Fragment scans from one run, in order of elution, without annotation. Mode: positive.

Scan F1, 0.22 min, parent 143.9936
{"mz": [72.080, 82.012, 83.998, 84.080, 84.959, 85.085, 87.042, 97.074, 98.096, 101.007, 113.008, 118.033, 119.018, 119.917, 123.002, 131.017, 133.034, 137.930],
 "ab": [26, 26, 18, 100, 41, 19, 22, 48, 35, 32, 67, 25, 34, 50, 21, 44, 23, 26]}

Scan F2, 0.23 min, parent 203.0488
{"mz": [70.064, 84.080, 97.029, 98.059, 98.974, 99.042, 100.075, 102.055, 112.075, 114.065, 128.070, 128.983, 130.084, 138.053, 140.071, 142.083, 144.064, 156.064, 158.080, 158.127, 163.968, 181.979],
 "ab": [18, 19, 9, 11, 8, 10, 8, 10, 7, 100, 33, 8, 8, 13, 13, 12, 11, 13, 18, 15, 7, 9]}

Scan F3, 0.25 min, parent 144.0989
{"mz": [72.082, 84.044, 84.081, 98.094, 98.974, 100.024, 119.919, 144.102],
 "ab": [5, 7, 29, 11, 7, 4, 5, 100]}

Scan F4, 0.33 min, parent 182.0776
{"mz": [77.038, 84.957, 91.054, 92.054, 93.032, 95.049, 96.044, 97.968, 103.055, 105.045, 107.048, 108.042, 110.057, 113.961, 118.066, 119.047, 120.050, 123.043, 136.075, 137.079, 141.960, 147.043],
 "ab": [10, 3, 100, 7, 4, 40, 6, 22, 4, 7, 17, 3, 4, 6, 8, 59, 7, 40, 61, 8, 4, 8]}

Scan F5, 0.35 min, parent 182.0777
{"mz": [65.038, 91.053, 92.054, 95.048, 97.968, 103.056, 105.042, 107.049, 109.058, 110.057, 113.963, 118.066, 118.942, 119.048, 123.043, 123.080, 128.936, 136.074, 141.957, 147.044, 148.038, 156.063],
 "ab": [5, 100, 5, 48, 43, 7, 6, 14, 5, 5, 17, 11, 6, 71, 50, 6, 8, 59, 7, 7, 11, 6]}

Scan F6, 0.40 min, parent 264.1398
{"mz": [81.032, 86.095, 87.031, 95.086, 98.095, 109.052, 114.053, 126.056, 128.107, 131.056, 135.028, 135.080, 150.053, 150.091, 152.057, 182.115, 200.128, 201.128, 216.029, 228.122, 246.132],
 "ab": [5, 10, 15, 4, 12, 4, 6, 4, 8, 26, 8, 4, 5, 4, 15, 20, 100, 5, 4, 17, 9]}

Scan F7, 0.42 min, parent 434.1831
{"mz": [127.084, 146.027, 151.092, 159.056, 169.096, 201.068, 235.057, 240.170, 241.168, 257.199, 267.183, 281.144, 289.169, 306.130, 323.156, 347.161, 374.167, 392.179, 416.172, 417.161, 418.160, 434.188],
 "ab": [35, 7, 7, 8, 46, 33, 8, 14, 7, 8, 6, 7, 12, 10, 19, 7, 8, 11, 16, 10, 7, 100]}

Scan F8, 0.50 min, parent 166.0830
{"mz": [77.038, 78.042, 79.054, 84.959, 91.053, 93.069, 95.048, 102.969, 103.053, 104.057, 105.044, 107.047, 118.065, 119.071, 120.079, 121.082],
 "ab": [8, 1, 5, 9, 7, 11, 3, 2, 85, 6, 7, 1, 2, 2, 100, 10]}

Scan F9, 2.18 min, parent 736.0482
{"mz": [115.036, 644.012, 645.009, 646.012, 713.963],
 "ab": [10, 100, 14, 6, 5]}

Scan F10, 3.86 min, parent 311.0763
{"mz": [92.049, 93.053, 108.043, 109.046, 110.059, 125.057, 126.065, 127.049, 141.052, 154.060, 155.067, 156.010, 156.076, 157.013, 157.078, 158.006, 173.057, 218.022, 230.079, 245.102, 246.107, 311.080],
 "ab": [23, 2, 36, 3, 2, 2, 1, 4, 4, 10, 6, 39, 100, 2, 6, 1, 9, 9, 4, 12, 1, 19]}

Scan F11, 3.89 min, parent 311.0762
{"mz": [65.039, 92.048, 93.053, 108.043, 109.046, 110.059, 125.057, 126.065, 127.049, 141.052, 154.060, 155.067, 156.010, 156.076, 157.013, 157.078, 158.007, 173.057, 218.022, 230.078, 245.102, 311.079],
 "ab": [1, 24, 2, 38, 2, 2, 3, 1, 4, 4, 9, 7, 33, 100, 2, 6, 1, 8, 8, 5, 10, 15]}

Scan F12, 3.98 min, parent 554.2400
{"mz": [352.874, 500.214, 518.229, 536.230, 537.236, 554.243],
 "ab": [4, 6, 10, 20, 8, 100]}

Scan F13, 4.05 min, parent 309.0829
{"mz": [154.062, 156.075, 158.923, 180.080, 205.075, 206.082, 207.088, 208.073, 208.099, 217.075, 219.088, 221.068, 232.069, 234.077, 235.086, 236.087, 263.081, 264.083, 265.084, 281.090, 291.077, 309.085],
 "ab": [2, 3, 2, 5, 6, 13, 8, 2, 2, 4, 2, 2, 2, 5, 11, 2, 100, 17, 2, 13, 3, 3]}

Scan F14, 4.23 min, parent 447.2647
{"mz": [110.068, 133.030, 139.053, 156.075, 159.116, 404.286, 429.266],
 "ab": [62, 37, 40, 100, 43, 42, 47]}

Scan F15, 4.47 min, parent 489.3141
{"mz": [133.100, 135.115, 143.085, 145.100, 147.114, 157.101, 159.117, 161.131, 171.116, 173.130, 175.148, 185.131, 187.146, 201.163, 205.120, 335.235, 353.245, 354.253, 371.257, 372.258, 407.294, 425.305],
 "ab": [17, 16, 18, 20, 17, 15, 46, 47, 17, 25, 13, 16, 29, 21, 13, 13, 47, 12, 100, 41, 15, 13]}

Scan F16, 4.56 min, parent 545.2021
{"mz": [355.263, 356.263, 393.208, 394.207, 409.183, 411.220, 412.225, 427.190, 429.232, 430.231, 447.241, 448.241, 465.250, 466.260, 491.174, 509.188, 510.186, 527.197, 528.202, 529.203, 543.328, 545.209],
 "ab": [24, 4, 11, 4, 4, 43, 15, 5, 49, 12, 33, 9, 14, 5, 9, 21, 5, 86, 18, 8, 100, 33]}

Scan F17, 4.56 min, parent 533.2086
{"mz": [142.937, 144.935, 160.948, 355.264, 397.203, 399.225, 412.220, 413.265, 414.271, 415.272, 417.237, 418.237, 429.227, 431.273, 434.227, 435.251, 436.251, 465.257, 533.214],
 "ab": [100, 3, 5, 3, 1, 2, 1, 17, 4, 1, 19, 5, 1, 1, 1, 11, 3, 2, 19]}

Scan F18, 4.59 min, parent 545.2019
{"mz": [355.270, 393.210, 394.212, 411.220, 411.286, 412.223, 429.231, 429.299, 430.231, 430.304, 447.239, 448.250, 465.251, 491.181, 509.190, 525.318, 527.197, 528.202, 529.197, 542.246, 543.330, 545.210],
 "ab": [4, 10, 3, 18, 5, 7, 21, 8, 4, 4, 18, 3, 4, 5, 6, 3, 37, 9, 6, 6, 100, 11]}

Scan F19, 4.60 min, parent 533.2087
{"mz": [142.937, 144.933, 159.119, 160.946, 399.225, 413.266, 414.267, 415.316, 417.238, 418.242, 429.229, 433.239, 435.247, 436.245, 465.251, 531.288, 533.216],
 "ab": [100, 2, 3, 4, 2, 17, 5, 2, 13, 4, 2, 3, 9, 3, 5, 2, 19]}

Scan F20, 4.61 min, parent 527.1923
{"mz": [355.258, 393.209, 394.218, 411.219, 412.224, 413.231, 415.334, 427.203, 429.231, 430.230, 445.226, 447.242, 448.247, 449.246, 465.250, 466.259, 491.175, 509.184, 510.190, 511.179, 525.315, 527.200],
 "ab": [11, 32, 10, 63, 17, 6, 5, 4, 100, 15, 5, 52, 19, 4, 16, 9, 13, 14, 5, 4, 13, 38]}

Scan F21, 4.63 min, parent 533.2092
{"mz": [142.937, 144.935, 173.132, 211.141, 413.261, 417.237, 435.248, 436.255, 530.348, 531.330, 533.214],
 "ab": [100, 5, 3, 3, 9, 15, 9, 5, 6, 5, 25]}

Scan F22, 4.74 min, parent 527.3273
{"mz": [109.101, 121.098, 145.099, 147.113, 159.116, 163.149, 171.116, 173.129, 175.147, 185.137, 187.151, 199.148, 201.160, 213.163, 221.147, 231.172, 345.241, 433.314, 451.323, 469.330, 509.327, 527.334],
 "ab": [6, 6, 8, 8, 6, 7, 10, 8, 9, 6, 7, 8, 13, 11, 9, 7, 6, 7, 14, 9, 10, 100]}

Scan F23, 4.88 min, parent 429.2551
{"mz": [133.095, 167.021, 171.114, 250.982, 325.178, 328.168, 427.247],
 "ab": [59, 84, 78, 57, 81, 62, 100]}

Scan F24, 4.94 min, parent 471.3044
{"mz": [131.085, 133.100, 135.115, 145.101, 149.133, 157.100, 159.116, 161.131, 163.150, 173.130, 175.146, 177.164, 187.147, 189.162, 191.142, 199.150, 429.235, 431.277, 432.277, 447.244, 448.240, 451.239],
 "ab": [11, 17, 11, 15, 14, 11, 33, 16, 21, 20, 35, 16, 22, 17, 11, 13, 26, 100, 29, 39, 12, 14]}

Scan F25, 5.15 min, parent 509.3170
{"mz": [139.111, 176.880, 369.185, 429.238, 465.247, 467.307, 509.322],
 "ab": [6, 6, 6, 6, 6, 9, 100]}

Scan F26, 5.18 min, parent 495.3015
{"mz": [145.099, 159.116, 189.161, 305.175, 411.210, 417.236, 429.229, 447.240, 448.244, 449.235, 451.239, 453.257, 454.259, 465.251, 466.257, 483.266, 484.275, 495.307],
 "ab": [4, 3, 4, 3, 6, 2, 7, 23, 7, 2, 3, 14, 3, 31, 8, 8, 3, 100]}

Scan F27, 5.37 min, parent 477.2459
{"mz": [161.133, 169.016, 187.147, 395.223, 396.235, 411.240, 413.236, 414.237, 431.248, 432.252, 433.248, 449.257, 450.263, 451.266, 467.262, 475.311],
 "ab": [3, 3, 4, 7, 4, 3, 19, 4, 68, 16, 5, 100, 26, 9, 8, 3]}

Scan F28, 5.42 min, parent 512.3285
{"mz": [123.079, 271.203, 431.247, 509.297, 512.335],
 "ab": [3, 3, 3, 4, 100]}

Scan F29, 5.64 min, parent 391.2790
{"mz": [107.085, 121.099, 133.100, 145.100, 146.103, 147.116, 149.131, 159.116, 161.131, 187.148, 199.147, 201.163, 213.163, 215.178, 227.178, 245.153, 309.257, 310.260, 319.243, 337.250, 355.263, 356.266],
 "ab": [7, 8, 7, 61, 8, 15, 24, 15, 11, 6, 20, 17, 18, 19, 11, 7, 100, 23, 9, 19, 49, 11]}

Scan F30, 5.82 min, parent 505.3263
{"mz": [149.128, 162.919, 171.116, 174.137, 189.163, 203.178, 215.136, 437.206, 503.367],
 "ab": [54, 68, 59, 49, 60, 80, 62, 70, 100]}

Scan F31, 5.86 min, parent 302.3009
{"mz": [84.958, 106.085, 149.009, 284.296, 302.304],
 "ab": [4, 4, 3, 16, 100]}

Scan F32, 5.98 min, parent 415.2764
{"mz": [93.068, 107.087, 119.084, 135.117, 147.115, 149.131, 161.132, 175.145, 195.137, 221.154, 247.167, 261.183, 275.199, 339.267, 357.280, 358.284, 359.284, 395.225, 396.226, 413.240, 413.264, 415.281],
 "ab": [1, 1, 2, 4, 2, 2, 2, 3, 2, 2, 3, 2, 2, 2, 13, 3, 1, 5, 2, 8, 11, 100]}

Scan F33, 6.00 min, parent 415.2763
{"mz": [93.068, 95.085, 107.085, 109.097, 119.083, 123.116, 133.098, 135.115, 147.119, 157.100, 161.134, 175.149, 185.129, 217.192, 275.201, 316.233, 331.212, 357.280, 358.286, 395.229, 413.266, 415.281],
 "ab": [2, 3, 3, 3, 3, 2, 2, 2, 2, 2, 3, 2, 2, 2, 5, 2, 3, 13, 3, 3, 32, 100]}

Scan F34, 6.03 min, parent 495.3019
{"mz": [161.130, 288.875, 297.178, 330.879, 431.247, 437.263, 449.258, 495.306],
 "ab": [6, 5, 5, 4, 9, 17, 11, 100]}

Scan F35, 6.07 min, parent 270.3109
{"mz": [102.127, 184.213, 186.221, 270.314],
 "ab": [4, 2, 24, 100]}

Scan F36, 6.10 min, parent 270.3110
{"mz": [84.958, 102.126, 132.929, 184.205, 186.220, 187.224, 188.225, 270.315],
 "ab": [1, 3, 1, 3, 30, 3, 1, 100]}

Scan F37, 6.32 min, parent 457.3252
{"mz": [95.084, 119.084, 133.100, 149.094, 150.099, 159.116, 161.131, 173.132, 175.147, 177.163, 185.131, 187.147, 189.163, 193.158, 199.148, 217.158, 231.135, 233.153, 245.154, 393.316, 411.324, 439.319],
 "ab": [13, 16, 19, 100, 15, 16, 27, 15, 23, 19, 26, 31, 24, 26, 18, 13, 23, 28, 13, 14, 22, 27]}

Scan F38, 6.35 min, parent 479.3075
{"mz": [189.163, 479.313],
 "ab": [4, 100]}

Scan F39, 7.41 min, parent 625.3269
{"mz": [331.953, 393.969, 413.976, 415.971, 455.987, 475.993, 477.990, 478.984, 540.006, 541.008, 558.017, 559.016, 597.340, 622.029, 623.032, 623.317, 625.331],
 "ab": [2, 3, 2, 2, 2, 2, 4, 1, 11, 2, 3, 1, 2, 100, 25, 1, 5]}

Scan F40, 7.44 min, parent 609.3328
{"mz": [607.324, 609.340],
 "ab": [10, 100]}

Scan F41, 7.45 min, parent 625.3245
{"mz": [289.943, 331.955, 393.969, 413.977, 415.972, 455.988, 457.979, 475.993, 477.989, 540.006, 541.008, 558.019, 622.029, 623.032, 625.332],
 "ab": [1, 1, 3, 2, 2, 2, 1, 3, 5, 11, 2, 3, 100, 28, 2]}

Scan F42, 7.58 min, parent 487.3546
{"mz": [193.083, 263.046, 319.108, 375.171, 376.174, 485.313, 487.361],
 "ab": [5, 14, 23, 21, 6, 6, 100]}

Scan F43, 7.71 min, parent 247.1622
{"mz": [81.068, 83.060, 100.970, 107.059, 116.970, 124.085, 134.976, 148.087, 148.995],
 "ab": [4, 9, 6, 13, 6, 100, 5, 38, 4]}

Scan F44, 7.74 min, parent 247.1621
{"mz": [83.059, 107.060, 116.970, 124.086, 125.088, 148.086, 165.111, 212.144, 221.150],
 "ab": [6, 12, 5, 100, 8, 17, 12, 5, 5]}

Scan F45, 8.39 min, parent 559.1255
{"mz": [80.945, 184.888, 357.065, 399.107, 559.130],
 "ab": [4, 4, 4, 3, 100]}

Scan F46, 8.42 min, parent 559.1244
{"mz": [287.006, 559.131],
 "ab": [2, 100]}

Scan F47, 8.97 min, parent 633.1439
{"mz": [132.988, 242.847, 285.013, 633.149],
 "ab": [3, 4, 2, 100]}

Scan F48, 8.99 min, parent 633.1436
{"mz": [184.888, 223.061, 224.063, 225.059, 227.038, 285.004, 299.065, 300.057, 300.805, 301.057, 355.068, 356.068, 357.068, 358.071, 633.149],
 "ab": [2, 1, 1, 1, 1, 1, 1, 1, 1, 1, 2, 1, 2, 1, 100]}

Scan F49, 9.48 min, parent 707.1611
{"mz": [184.887, 223.062, 225.042, 268.999, 284.815, 298.089, 299.064, 301.068, 355.067, 356.065, 357.064, 359.036, 373.109, 374.087, 707.169],
 "ab": [2, 2, 1, 1, 2, 1, 1, 1, 2, 1, 3, 1, 1, 1, 100]}

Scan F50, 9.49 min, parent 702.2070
{"mz": [149.045, 223.065, 225.046, 267.001, 281.051, 285.006, 297.080, 299.060, 300.064, 341.016, 355.068, 356.066, 357.065, 358.068, 359.026, 360.029, 361.034, 371.099, 373.095, 429.087, 431.095, 445.120],
 "ab": [20, 41, 20, 13, 19, 25, 18, 51, 20, 41, 100, 35, 15, 13, 41, 22, 12, 29, 12, 33, 17, 19]}

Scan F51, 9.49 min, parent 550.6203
{"mz": [184.887, 298.345, 550.627],
 "ab": [10, 4, 100]}

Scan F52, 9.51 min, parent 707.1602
{"mz": [149.046, 223.061, 242.849, 281.052, 284.811, 285.008, 299.068, 343.019, 355.073, 356.073, 357.068, 359.025, 360.027, 361.034, 707.169],
 "ab": [1, 2, 1, 1, 1, 1, 1, 1, 1, 2, 2, 1, 1, 1, 100]}

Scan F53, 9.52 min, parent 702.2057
{"mz": [80.948, 149.044, 184.887, 223.066, 225.040, 281.050, 284.822, 285.008, 286.014, 297.080, 299.062, 301.062, 341.017, 342.016, 355.070, 356.067, 357.064, 359.029, 360.033, 371.100, 372.103, 429.086],
 "ab": [11, 15, 20, 28, 11, 16, 13, 33, 14, 17, 34, 11, 20, 13, 100, 34, 15, 40, 19, 20, 12, 22]}

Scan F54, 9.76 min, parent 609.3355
{"mz": [80.948, 190.898, 342.778, 355.076, 607.324, 609.340],
 "ab": [9, 6, 5, 7, 12, 100]}

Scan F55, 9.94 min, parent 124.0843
{"mz": [57.935, 78.038, 79.053, 106.064, 107.071, 120.080, 121.087, 122.095, 124.085],
 "ab": [6, 5, 23, 29, 15, 9, 33, 100, 27]}

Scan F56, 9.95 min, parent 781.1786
{"mz": [73.047, 223.063, 225.041, 226.043, 281.049, 285.006, 287.006, 299.066, 300.060, 301.058, 355.066, 356.067, 357.068, 358.066, 359.025, 360.025, 361.017, 371.106, 373.110, 431.083, 432.087, 781.188],
 "ab": [1, 3, 2, 1, 2, 1, 1, 3, 2, 4, 5, 5, 7, 3, 2, 1, 1, 1, 1, 1, 2, 100]}

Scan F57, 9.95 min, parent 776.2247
{"mz": [149.043, 223.062, 224.064, 225.041, 267.001, 281.052, 284.813, 285.010, 299.061, 300.060, 341.019, 355.070, 356.069, 357.066, 359.027, 360.029, 361.021, 371.103, 372.099, 373.094, 429.087, 430.090],
 "ab": [13, 25, 7, 8, 13, 20, 8, 29, 51, 19, 28, 100, 34, 18, 43, 16, 8, 40, 12, 9, 26, 10]}

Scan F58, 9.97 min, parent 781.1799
{"mz": [223.063, 266.998, 268.988, 284.815, 285.008, 299.059, 300.062, 301.056, 341.017, 342.773, 355.068, 356.070, 357.068, 358.068, 359.029, 361.024, 371.098, 372.100, 429.093, 431.083, 781.187],
 "ab": [2, 1, 1, 2, 2, 2, 2, 2, 2, 1, 6, 4, 5, 2, 3, 4, 4, 1, 2, 2, 100]}

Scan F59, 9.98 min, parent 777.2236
{"mz": [223.062, 224.059, 225.048, 266.994, 281.051, 285.008, 299.062, 300.062, 341.016, 343.020, 355.072, 356.068, 357.066, 359.026, 360.029, 361.027, 371.100, 372.100, 373.094, 415.037, 429.087, 430.094],
 "ab": [33, 8, 12, 7, 17, 23, 37, 8, 8, 7, 100, 34, 23, 42, 9, 7, 26, 9, 9, 9, 16, 11]}

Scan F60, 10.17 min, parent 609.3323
{"mz": [355.072, 553.247, 607.312, 609.339],
 "ab": [3, 3, 5, 100]}

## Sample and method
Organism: Mus musculus
Acquired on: maXis
Genotype: TH-Cre
Material: feces
Time: before C21
Treatment: control virus (no DREADD) with C21
Keywords: mouse, enteric nervous system
